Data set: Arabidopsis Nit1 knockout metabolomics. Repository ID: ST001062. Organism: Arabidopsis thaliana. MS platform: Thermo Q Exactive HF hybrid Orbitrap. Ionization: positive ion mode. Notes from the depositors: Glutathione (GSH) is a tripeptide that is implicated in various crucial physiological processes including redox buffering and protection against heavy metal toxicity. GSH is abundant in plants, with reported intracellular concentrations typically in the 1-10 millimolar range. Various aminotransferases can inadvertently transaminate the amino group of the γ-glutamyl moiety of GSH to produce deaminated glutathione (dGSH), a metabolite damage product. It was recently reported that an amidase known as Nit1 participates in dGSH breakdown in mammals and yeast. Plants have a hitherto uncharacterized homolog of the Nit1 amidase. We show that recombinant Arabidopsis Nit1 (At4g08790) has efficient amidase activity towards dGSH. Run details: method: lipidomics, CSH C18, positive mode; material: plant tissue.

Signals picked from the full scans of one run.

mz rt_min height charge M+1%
255.232 2.11 5.0e5 1 11
634.409 2.11 4.8e5 1 39
300.290 2.11 3.1e5 - -
623.408 2.12 3.3e6 1 41
646.485 2.12 4.7e5 1 51
524.372 2.12 3.8e5 1 28
309.327 2.13 4.3e5 1 28
377.267 2.15 2.8e6 1 22
360.363 2.15 3.3e5 - -
372.311 2.16 5.8e5 1 26
684.422 2.16 1.1e6 1 48
706.404 2.16 6.1e5 1 34
633.416 2.18 3.7e5 - -
565.405 2.19 3.4e6 1 39
181.122 2.19 1.6e6 1 8
522.328 2.19 3.6e5 1 32
438.379 2.19 3.3e5 1 25
507.272 2.20 8.9e5 1 29
485.290 2.20 7.9e5 1 38
530.348 2.21 5.7e5 1 25
464.359 2.23 4.7e5 1 27
720.482 2.23 4.6e5 1 41
581.400 2.25 6.9e5 1 45
403.353 2.27 4.0e5 1 21
200.165 2.27 3.7e5 - -
650.440 2.27 1.2e6 1 38
482.406 2.27 3.9e5 1 31
646.484 2.28 1.0e6 1 43
260.238 2.28 4.6e5 1 21
639.378 2.28 3.6e5 1 52
181.122 2.29 3.7e6 1 12
599.410 2.29 1.9e6 - -
801.477 2.29 1.2e6 1 39
427.303 2.29 8.7e5 1 22
438.379 2.29 7.3e5 1 21
664.398 2.29 5.2e5 - -
681.367 2.29 3.9e5 1 45
256.264 2.30 2.7e6 1 17
283.206 2.30 3.4e5 2 34
394.353 2.30 7.4e5 1 24
350.327 2.30 5.5e5 1 19
507.272 2.31 9.8e5 1 44
410.263 2.31 9.3e5 1 32
678.435 2.31 7.8e5 1 44
387.280 2.31 7.7e5 1 35
530.348 2.31 6.9e5 1 31
676.456 2.31 6.1e5 1 40
485.290 2.31 6.0e5 1 28
814.524 2.32 1.3e6 1 48
146.064 2.32 4.1e5 - -
420.332 2.33 4.1e5 1 24
702.472 2.34 1.6e6 1 44
226.952 2.35 3.1e5 - -
312.363 2.37 1.7e6 1 23
646.484 2.37 7.2e5 1 45
424.264 2.39 1.7e6 1 30
799.462 2.39 9.9e5 - -
563.266 2.39 9.5e5 1 36
360.348 2.40 8.3e5 1 24
681.367 2.40 5.7e5 1 43
691.396 2.40 3.1e5 - -
283.206 2.40 8.3e5 2 48
150.353 2.40 6.0e5 - -
639.377 2.40 5.8e5 1 41
923.617 2.40 5.3e5 2 158
258.098 2.40 4.6e5 - -
1063.844 2.40 4.3e5 - -
633.416 2.40 4.3e5 1 41
271.206 2.40 4.2e5 - -
315.290 2.40 4.1e5 - -
150.357 2.40 3.9e5 - -
547.394 2.40 3.9e5 - -
337.272 2.40 3.6e5 - -
491.352 2.40 3.3e5 - -
265.253 2.40 3.1e5 - -
599.410 2.41 2.8e6 - -
617.421 2.41 1.8e6 1 40
794.459 2.41 1.3e6 1 34
200.123 2.41 6.0e5 - -
678.472 2.41 5.7e5 1 14
1064.095 2.41 5.6e5 2 73
645.416 2.41 4.7e5 - -
163.112 2.41 4.3e5 - -
802.480 2.41 4.1e5 1 32
200.129 2.41 3.6e5 - -
816.440 2.41 3.1e5 - -
433.311 2.44 6.2e5 1 39
415.300 2.45 2.8e6 1 30
589.245 2.45 1.2e6 1 41
660.425 2.46 1.1e6 1 42
353.267 2.46 3.1e5 1 29
284.332 2.47 2.5e6 1 18
313.274 2.47 5.0e5 1 21
330.301 2.47 3.4e5 1 21
358.332 2.47 3.3e5 - -
680.487 2.49 2.1e6 1 36
302.145 2.49 4.8e5 - -
403.300 2.50 5.9e5 1 33
282.280 2.50 6.6e5 1 21
354.337 2.51 5.7e5 1 34
654.333 2.51 3.8e5 1 32
780.443 2.52 9.4e5 1 45
802.425 2.52 5.2e5 1 45
565.405 2.53 3.1e6 1 41
181.122 2.53 1.6e6 1 13
848.506 2.53 1.2e6 1 51
1064.346 2.53 5.1e5 - -
817.473 2.54 6.2e5 1 52
743.435 2.54 4.1e5 1 40
623.408 2.56 2.0e6 - -
646.485 2.56 6.3e5 1 39
676.456 2.56 5.2e5 1 45
1063.845 2.56 4.6e5 - -
421.254 2.57 7.4e5 1 17
415.237 2.57 6.4e5 - -
483.225 2.57 5.8e5 1 27
745.515 2.58 1.2e6 1 36
735.486 2.58 5.7e5 1 42
706.503 2.58 5.0e5 1 38
337.293 2.58 3.1e5 - -
591.261 2.59 7.7e5 1 37
140.068 2.59 6.6e5 - -
369.241 2.59 5.9e5 - -
802.523 2.59 3.7e5 1 45
515.397 2.59 3.3e5 - -
683.545 2.60 2.8e6 1 38
313.274 2.60 2.8e6 1 21
593.277 2.60 2.6e6 1 38
239.237 2.60 4.6e5 1 19
660.422 2.60 2.8e6 1 37
682.404 2.60 8.0e5 1 46
768.482 2.60 4.0e5 1 49
674.464 2.61 1.8e6 1 43
679.419 2.62 2.0e6 1 42
799.462 2.63 5.9e5 1 49
163.133 2.64 1.5e6 - -
285.222 2.64 8.8e5 1 22
806.459 2.64 2.6e6 1 47
214.071 2.64 3.1e5 - -
828.441 2.65 1.1e6 1 44
639.404 2.65 6.4e5 - -
696.482 2.65 4.0e5 1 49
146.064 2.65 3.5e5 - -
646.485 2.65 3.3e5 - -
566.408 2.66 5.4e5 1 26
783.467 2.68 1.8e6 - -
778.512 2.68 5.0e5 1 48
417.337 2.70 9.6e5 1 25
435.347 2.70 7.7e5 1 32
480.406 2.70 6.8e5 1 38
214.148 2.70 3.1e5 - -
457.329 2.70 2.9e6 1 28
282.222 2.70 7.2e5 1 23
469.330 2.70 3.9e5 1 21
220.935 2.70 3.7e5 - -
414.322 2.70 3.5e5 1 28
419.277 2.71 4.3e5 1 30
226.952 2.73 3.1e5 - -
790.524 2.73 1.1e6 1 34
520.283 2.73 7.4e5 1 32
415.300 2.73 5.3e5 1 27
503.256 2.73 3.3e5 - -
654.435 2.76 1.9e6 1 35
565.405 2.76 1.1e6 - -
664.456 2.76 6.5e5 1 30
676.417 2.76 5.5e5 1 47
623.408 2.77 3.0e6 1 40
181.122 2.77 6.8e5 - -
308.295 2.77 4.5e5 - -
646.484 2.77 1.3e6 1 44
678.472 2.78 1.1e6 1 43
379.282 2.78 8.7e5 1 25
566.408 2.78 5.5e5 - -
615.442 2.78 3.6e5 1 45
146.064 2.78 3.5e5 - -
520.369 2.79 4.8e5 1 34
599.410 2.82 3.0e6 - -
270.243 2.83 3.2e6 1 17
770.459 2.83 1.4e6 1 41
227.212 2.83 9.2e5 1 11
473.432 2.83 9.2e5 1 22
208.170 2.83 7.7e5 1 12
792.441 2.83 6.5e5 1 43
211.170 2.83 5.3e5 - -
250.178 2.83 5.3e5 1 18
193.159 2.83 4.7e5 1 17
814.422 2.83 4.0e5 1 26
424.283 2.83 3.5e5 - -
244.191 2.84 1.1e6 1 19
430.365 2.84 6.6e5 1 28
209.154 2.84 6.1e5 - -
419.295 2.84 3.3e5 1 14
567.421 2.87 6.1e5 1 54
565.405 2.87 5.2e5 1 49
776.508 2.87 1.9e6 1 44
374.327 2.87 6.9e5 1 21
799.461 2.87 6.5e5 1 42
554.177 2.87 5.6e5 1 44
357.300 2.87 5.5e5 1 21
783.467 2.88 8.2e5 1 48
658.407 2.88 8.0e5 1 38
150.354 2.88 3.5e5 - -
636.424 2.89 3.0e6 1 32
163.133 2.89 1.6e6 - -
680.389 2.89 4.3e5 1 39
367.282 2.90 3.6e5 - -
623.408 2.91 2.4e6 1 45
646.485 2.91 6.1e5 1 46
1071.640 2.92 3.0e6 1 58
1066.684 2.92 1.7e6 1 59
796.521 2.92 1.1e6 1 50
583.437 2.92 7.7e5 1 42
745.490 2.92 4.5e5 - -
781.530 2.92 3.7e5 1 26
801.478 2.93 1.8e6 1 49
501.356 2.93 3.5e5 - -
324.217 2.93 3.8e6 1 21
760.477 2.93 1.3e6 1 33
774.493 2.93 3.9e5 1 60
824.506 2.93 3.8e5 1 68
757.468 2.94 8.4e5 1 38
471.345 2.95 1.2e6 1 33
734.462 2.95 9.1e5 1 34
494.421 2.95 3.4e5 - -
449.363 2.96 5.5e5 1 32
160.023 2.96 4.8e5 - -
518.370 2.96 4.2e5 - -
850.522 2.97 2.1e6 1 49
283.263 2.97 1.2e6 1 17
334.311 2.97 3.3e5 - -
300.290 2.97 3.1e5 - -
226.180 2.97 3.6e6 1 15
270.243 2.97 2.8e6 1 19
600.417 2.97 2.5e6 - -
778.511 2.97 1.4e6 1 55
794.535 2.97 1.4e6 1 50
473.432 2.97 1.1e6 - -
430.364 2.97 9.6e5 1 18
181.122 2.97 9.0e5 - -
227.212 2.97 7.1e5 - -
193.159 2.97 7.1e5 - -
150.354 2.97 7.0e5 - -
209.154 2.97 5.0e5 - -
150.357 2.97 4.8e5 - -
270.280 2.97 4.6e5 - -
175.148 2.97 3.7e5 - -
491.353 2.97 3.5e5 - -
719.345 2.97 3.3e5 - -
658.445 2.98 6.0e5 1 49
211.170 2.98 5.8e5 - -
208.170 2.98 5.4e5 - -
214.074 2.98 5.2e5 - -
393.279 2.98 4.4e5 - -
250.178 2.98 4.2e5 - -
975.566 2.99 9.6e5 1 64
583.437 2.99 7.8e5 1 46
827.492 2.99 5.2e5 - -
310.311 2.99 4.9e5 - -
970.611 2.99 4.5e5 1 45
611.467 2.99 3.5e5 - -
1154.005 2.99 3.8e6 3 189
1161.331 2.99 5.8e5 3 155
455.335 2.99 3.1e5 - -
801.478 3.00 1.6e6 1 45
711.576 3.00 1.4e6 1 40
327.290 3.00 1.1e6 1 22
796.520 3.00 1.0e6 1 45
810.529 3.00 1.0e6 1 42
575.266 3.00 9.1e5 1 39
435.270 3.00 7.7e5 1 27
597.248 3.00 5.2e5 - -
383.257 3.00 3.8e5 - -
773.549 3.00 3.4e5 - -
599.410 3.01 1.5e6 - -
792.519 3.01 1.1e6 1 61
991.561 3.01 6.1e5 1 58
986.606 3.01 4.5e5 1 61
429.253 3.01 4.5e5 - -
284.295 3.01 3.2e5 - -
550.359 3.02 1.8e6 1 27
555.315 3.02 1.2e6 1 32
678.472 3.02 3.7e5 1 45
829.507 3.02 3.4e5 - -
830.457 3.03 1.4e6 1 47
778.511 3.03 9.1e5 1 46
845.503 3.03 8.7e5 1 61
544.364 3.03 4.9e5 - -
196.619 3.03 4.3e5 - -
840.548 3.03 3.9e5 - -
214.071 3.04 3.4e5 - -
214.146 3.04 3.4e5 - -
1059.846 3.05 3.1e6 2 113
1059.595 3.05 1.4e6 - -
973.551 3.05 1.2e6 1 58
748.477 3.05 6.5e5 - -
1143.663 3.05 5.9e5 - -
827.493 3.05 5.7e5 1 41
968.595 3.05 3.5e5 1 41
1060.097 3.06 3.5e6 2 73
427.781 3.06 6.1e5 2 46
848.279 3.06 6.1e5 - -
1143.998 3.06 4.9e5 - -
141.001 3.06 3.4e6 1 8
918.662 3.06 1.9e6 2 129
848.479 3.06 5.0e5 - -
796.554 3.06 4.6e5 - -
181.122 3.07 1.5e6 1 12
150.354 3.07 1.1e6 - -
585.423 3.07 1.1e6 - -
567.420 3.07 8.3e5 1 47
491.352 3.07 8.0e5 1 41
150.357 3.07 7.0e5 - -
467.280 3.07 6.1e5 - -
150.604 3.07 4.4e5 - -
924.117 3.07 3.5e5 - -
600.417 3.08 2.3e6 - -
187.062 3.08 6.5e5 - -
1076.901 3.08 2.4e6 3 165
1082.575 3.08 4.2e5 3 115
607.292 3.09 2.9e6 1 44
780.527 3.09 2.7e6 1 45
854.555 3.09 4.7e5 1 55
426.773 3.09 4.6e5 - -
1084.232 3.09 4.0e5 3 139
599.410 3.10 2.7e6 - -
450.380 3.10 1.3e6 1 25
415.342 3.10 4.3e5 - -
478.411 3.10 3.6e5 - -
581.399 3.10 3.5e5 1 52
340.394 3.10 3.1e5 - -
379.264 3.11 1.7e6 1 26
363.269 3.11 6.4e5 1 33
848.078 3.11 3.9e5 - -
433.353 3.11 3.2e5 - -
790.560 3.12 4.2e5 - -
456.421 3.12 3.7e5 - -
378.358 3.12 3.2e5 - -
226.952 3.12 3.2e5 - -
188.055 3.12 4.1e5 - -
233.112 3.13 4.9e5 - -
337.253 3.13 4.9e5 - -
440.789 3.13 3.7e5 2 59
623.408 3.14 2.7e6 1 42
366.264 3.14 7.7e5 - -
757.465 3.14 5.0e5 1 41
646.485 3.14 4.5e5 - -
810.530 3.14 4.5e5 - -
479.252 3.15 1.9e6 1 25
567.420 3.15 1.1e6 1 40
812.504 3.15 1.0e6 1 41
788.544 3.15 7.0e5 1 38
483.263 3.15 5.3e5 - -
387.280 3.15 4.5e5 - -
1071.568 3.15 1.3e6 3 222
214.099 3.15 1.1e6 - -
811.497 3.15 9.9e5 - -
1077.577 3.15 9.2e5 - -
1099.670 3.15 7.9e5 1 84
1094.715 3.15 6.8e5 1 68
1077.912 3.15 6.1e5 - -
770.534 3.15 5.6e5 1 50
1078.245 3.15 4.3e5 - -
819.597 3.16 3.5e6 1 52
489.281 3.16 2.1e6 1 23
786.529 3.16 8.0e5 1 44
140.068 3.16 6.0e5 - -
405.319 3.16 3.4e5 - -
708.519 3.16 3.2e5 - -
437.267 3.17 3.5e6 1 29
445.370 3.17 3.4e6 1 31
463.379 3.17 2.7e6 1 26
783.467 3.17 2.4e6 1 48
1156.335 3.17 1.3e6 3 118
127.702 3.17 9.3e5 - -
127.665 3.17 9.1e5 - -
778.510 3.17 7.9e5 1 52
127.739 3.17 6.8e5 - -
826.561 3.17 6.3e5 - -
480.406 3.17 4.7e5 - -
607.292 3.17 4.1e5 - -
265.253 3.17 4.1e5 - -
650.464 3.18 2.0e6 - -
844.497 3.18 8.2e5 1 40
209.081 3.18 4.0e5 - -
826.522 3.19 1.9e6 1 46
849.453 3.19 5.9e5 - -
567.442 3.19 5.6e5 - -
822.564 3.19 4.3e5 1 41
788.498 3.19 3.7e5 - -
302.145 3.19 3.4e5 - -
852.577 3.19 3.1e5 - -
359.316 3.20 9.2e5 - -
310.311 3.20 3.8e6 1 23
600.418 3.20 3.0e6 - -
599.410 3.20 1.5e6 - -
150.354 3.20 1.2e6 - -
150.357 3.20 7.6e5 - -
491.352 3.20 7.3e5 1 37
150.604 3.20 5.2e5 - -
341.306 3.20 4.2e5 - -
